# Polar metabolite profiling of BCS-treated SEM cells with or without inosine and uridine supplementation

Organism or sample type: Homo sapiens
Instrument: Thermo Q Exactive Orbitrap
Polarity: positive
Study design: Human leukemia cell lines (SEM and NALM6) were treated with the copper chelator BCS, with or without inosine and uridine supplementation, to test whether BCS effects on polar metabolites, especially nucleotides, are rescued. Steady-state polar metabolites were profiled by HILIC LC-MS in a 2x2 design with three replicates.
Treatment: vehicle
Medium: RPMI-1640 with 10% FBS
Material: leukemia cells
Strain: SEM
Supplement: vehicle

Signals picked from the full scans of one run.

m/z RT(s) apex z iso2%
147.070 476 1.4e6 - -
124.087 477 1.6e6 - -
100.112 477 1.4e6 - -
131.053 478 1.5e7 - -
169.058 478 2.1e6 - -
130.044 480 1.9e6 - -
147.076 483 3.2e8 1 1
84.044 483 1.9e7 - -
171.076 483 8.3e6 1 -
130.050 484 3.6e8 1 1
133.061 484 4.7e6 - -
131.047 484 1.4e6 1 -
110.027 485 4.1e6 - -
148.073 485 2.5e6 1 -
147.082 485 2.3e6 - -
147.071 485 2.3e6 - -
251.036 485 1.9e6 - -
148.004 485 1.3e6 - -
126.022 486 4.5e7 1 5
132.065 486 1.1e7 - -
101.071 486 6.3e6 1 -
130.055 486 2.4e6 - -
144.982 486 2.3e6 - -
147.030 486 1.3e6 - -
141.018 487 4.2e6 - -
130.056 487 1.8e6 - -
130.058 487 8.7e5 - -
773.075 487 8.6e5 - -
147.081 488 1.6e6 - -
130.009 488 1.5e6 - -
130.089 488 1.4e6 - -
147.028 488 1.2e6 - -
537.042 488 1.0e6 1 -
130.011 492 1.5e6 - -
336.089 493 4.0e6 1 4
333.086 494 2.2e7 1 4
192.050 494 5.2e6 - -
199.021 494 5.1e6 1 -
368.082 494 3.7e6 1 -
194.066 494 2.9e6 1 -
232.042 494 2.0e6 1 -
394.078 494 1.8e6 1 -
210.061 494 1.6e6 - -
399.012 494 1.2e6 - -
276.071 494 1.1e6 - -
373.037 494 1.0e6 1 -
361.056 495 1.1e7 1 3
233.076 495 4.4e6 1 -
360.060 495 2.9e6 - -
190.071 495 1.1e6 - -
276.998 495 9.7e5 - -
237.006 495 9.7e5 - -
383.038 496 9.8e6 1 -
378.083 496 4.2e6 1 -
377.087 496 1.2e6 - -
177.039 497 2.7e7 1 1
141.018 497 6.7e6 1 -
129.018 497 3.6e6 1 -
95.013 497 3.1e6 - -
382.042 497 2.6e6 - -
104.071 497 2.4e6 - -
191.066 497 1.1e6 - -
263.087 499 3.0e6 1 -
87.055 500 4.1e6 1 -
116.034 500 2.1e6 - -
133.061 501 5.2e7 1 1
184.142 501 1.2e6 - -
493.110 501 9.9e5 - -
184.064 502 3.7e6 - -
184.004 502 1.8e6 - -
184.061 502 1.3e6 - -
156.042 502 8.8e5 - -
252.107 503 1.0e6 - -
184.073 504 6.3e8 1 1
125.000 504 3.2e6 - -
508.110 504 1.7e6 - -
148.054 505 3.6e6 - -
148.108 505 1.4e6 - -
98.984 505 1.3e6 - -
155.042 505 9.3e5 - -
84.044 507 3.5e7 1 -
149.058 507 2.0e6 - -
86.096 507 1.2e6 - -
85.028 507 9.8e5 - -
148.060 508 5.0e8 1 1
102.055 508 2.8e7 1 -
154.074 508 7.6e6 - -
184.065 508 4.9e6 - -
184.067 508 4.5e6 - -
131.034 508 2.1e6 - -
130.045 508 1.6e6 - -
367.139 509 2.4e7 1 2
206.055 509 6.0e6 1 -
136.064 509 2.2e6 - -
368.091 509 8.9e5 - -
148.066 510 3.6e6 - -
185.071 510 2.5e6 - -
184.084 510 1.9e6 - -
76.039 511 1.3e6 - -
216.063 512 2.9e6 - -
148.065 512 2.7e6 - -
98.984 512 1.1e6 - -
106.050 516 5.7e6 1 -
76.039 516 1.5e6 - -
399.144 518 4.3e6 - -
184.087 518 1.1e6 - -
110.057 519 1.5e6 - -
688.134 520 2.9e6 - -
162.076 520 2.1e6 1 -
505.069 521 7.7e7 1 8
508.073 521 1.6e7 1 8
134.045 521 3.4e6 - -
176.103 523 2.7e6 1 -
527.051 523 2.0e6 1 -
118.086 524 4.9e6 - -
306.075 524 2.6e6 - -
159.076 524 2.4e6 1 -
263.087 525 3.0e6 1 -
88.039 525 9.5e5 - -
134.045 526 4.1e6 1 -
173.021 526 1.6e6 - -
139.055 527 1.6e6 - -
410.073 527 1.3e6 1 -
148.079 528 1.0e6 - -
131.118 530 1.1e6 - -
184.070 532 3.6e6 - -
133.061 532 2.9e6 - -
419.081 532 1.7e6 - -
437.092 532 9.3e5 1 -
98.984 532 9.2e5 - -
250.092 533 1.1e6 1 -
459.074 533 1.0e6 1 -
102.055 536 4.1e6 - -
184.140 536 1.1e6 - -
245.113 538 1.3e6 - -
130.159 541 2.2e6 - -
262.050 542 5.5e6 1 -
608.089 545 5.1e6 1 6
428.036 545 3.3e6 1 -
166.071 546 1.4e7 - -
138.055 546 1.1e6 - -
204.087 547 2.9e6 1 -
118.086 549 5.9e6 - -
165.087 550 2.7e6 - -
130.159 550 2.7e6 1 -
226.180 550 1.9e6 1 -
244.190 550 9.8e5 - -
402.087 550 9.4e5 - -
184.006 550 9.3e5 - -
421.335 550 9.2e5 - -
166.071 553 1.6e7 1 1
360.113 554 1.9e6 1 -
293.097 555 8.6e6 - -
231.097 555 1.7e6 - -
269.099 555 1.2e6 - -
788.614 555 1.1e6 - -
191.066 555 9.0e5 - -
365.068 557 3.4e6 1 -
275.087 557 1.4e6 1 -
192.050 558 1.1e7 1 1
224.076 558 1.0e6 - -
294.101 558 9.0e5 - -
210.061 559 1.2e7 1 2
233.027 559 8.7e6 1 -
174.040 559 3.6e6 - -
249.045 559 2.3e6 - -
338.341 559 2.3e6 - -
131.034 559 1.1e6 - -
228.071 559 8.6e5 - -
248.076 561 1.2e6 1 -
165.087 563 8.0e6 - -
402.087 563 4.6e6 - -
278.087 563 2.6e6 - -
384.077 563 2.5e6 - -
322.076 563 2.2e6 - -
120.065 563 2.1e6 - -
407.043 563 2.1e6 - -
321.092 563 1.9e6 - -
428.084 563 1.5e6 1 -
296.097 563 1.4e6 - -
365.082 563 1.1e6 - -
251.087 563 1.1e6 - -
340.087 563 1.1e6 - -
446.094 563 1.1e6 - -
232.081 563 1.1e6 - -
231.011 566 7.4e6 1 -
337.087 566 9.7e5 - -
226.056 566 9.6e5 - -
358.097 566 8.8e5 1 -
263.123 569 3.2e6 - -
363.053 569 1.2e6 - -
402.087 571 1.4e6 - -
321.092 571 1.0e6 - -
407.043 571 8.9e5 - -
230.066 573 1.3e6 - -
165.087 579 7.5e6 1 -
321.092 579 1.4e6 - -
104.107 584 1.3e6 1 -
165.087 586 6.5e6 - -
321.092 586 1.5e6 - -
231.097 586 1.0e6 - -
257.076 586 1.0e6 - -
296.097 586 9.5e5 - -
317.047 588 9.0e5 1 -
203.053 590 2.0e6 1 -
232.043 590 1.2e6 - -
347.058 594 2.3e6 1 3
165.087 595 5.3e6 - -
321.092 595 1.3e6 - -
342.102 600 1.8e6 - -
165.087 601 4.9e6 - -
278.087 601 2.0e6 - -
321.092 601 1.7e6 - -
231.097 601 1.2e6 - -
239.066 601 1.0e6 - -
257.076 601 1.0e6 - -
296.097 601 8.9e5 - -
136.062 602 9.0e5 - -
231.011 604 7.6e6 1 2
442.063 605 1.7e6 1 -
405.009 606 2.4e6 1 -
584.088 606 1.4e6 1 9
226.056 607 6.3e6 1 2
422.035 607 9.1e5 1 -
136.062 611 2.4e6 - -
737.993 611 2.3e6 1 19
291.129 611 1.2e6 1 -
529.971 614 3.8e6 1 16
508.003 615 1.6e7 1 -
148.060 615 6.5e6 - -
165.087 615 4.2e6 - -
231.097 615 1.4e6 - -
321.092 615 1.0e6 - -
257.076 615 9.4e5 - -
212.095 616 1.1e7 1 5
570.998 616 1.9e6 1 18
382.078 618 2.4e6 1 -
134.045 620 5.1e6 1 -
177.051 621 5.1e6 1 -
199.033 621 2.0e6 1 -
159.040 621 8.6e5 - -
278.086 625 2.2e6 - -
321.092 625 1.1e6 - -
231.097 625 8.7e5 - -
277.103 630 2.3e6 1 -
365.069 630 8.7e5 1 -
305.097 635 5.0e6 1 2
327.079 636 2.9e6 1 -
242.642 637 1.5e6 2 -
262.050 661 2.4e6 - -
428.084 673 1.6e6 1 4
201.039 675 1.4e6 1 -
215.016 682 1.3e6 1 -
384.077 682 1.0e6 1 -
484.975 685 2.4e6 1 3
502.002 685 1.6e6 1 4
156.077 691 1.5e6 - -
156.077 696 1.6e6 - -
165.088 699 2.1e6 - -
156.077 702 1.7e6 - -
361.039 704 1.0e6 1 -
306.093 708 1.6e6 1 -
483.991 710 1.2e6 1 -
156.077 715 2.2e6 - -
402.087 715 9.0e5 1 -
156.077 734 3.2e6 - -
133.097 740 1.5e6 1 -
116.071 740 9.9e5 1 -
165.088 751 4.5e6 - -
156.077 752 3.7e6 - -
366.066 762 1.3e6 1 3
156.077 766 3.8e6 - -
156.077 774 4.0e6 - -
344.058 787 1.3e7 1 3
322.076 787 1.2e7 1 2
665.128 787 2.3e6 1 7
360.032 787 2.2e6 1 8
304.066 787 1.3e6 1 -
156.077 800 4.2e6 - -
147.113 803 1.3e6 - -
130.086 806 1.2e6 1 -
155.127 808 3.9e6 - -
137.103 808 2.1e6 - -
165.088 814 5.3e6 - -
156.077 814 4.2e6 1 -
175.119 839 7.1e7 1 -
176.116 839 1.0e6 1 -
185.127 844 2.3e7 1 -
184.124 847 9.0e5 - -
156.077 921 3.0e6 - -
156.077 964 2.0e6 - -
165.088 1004 2.0e6 - -
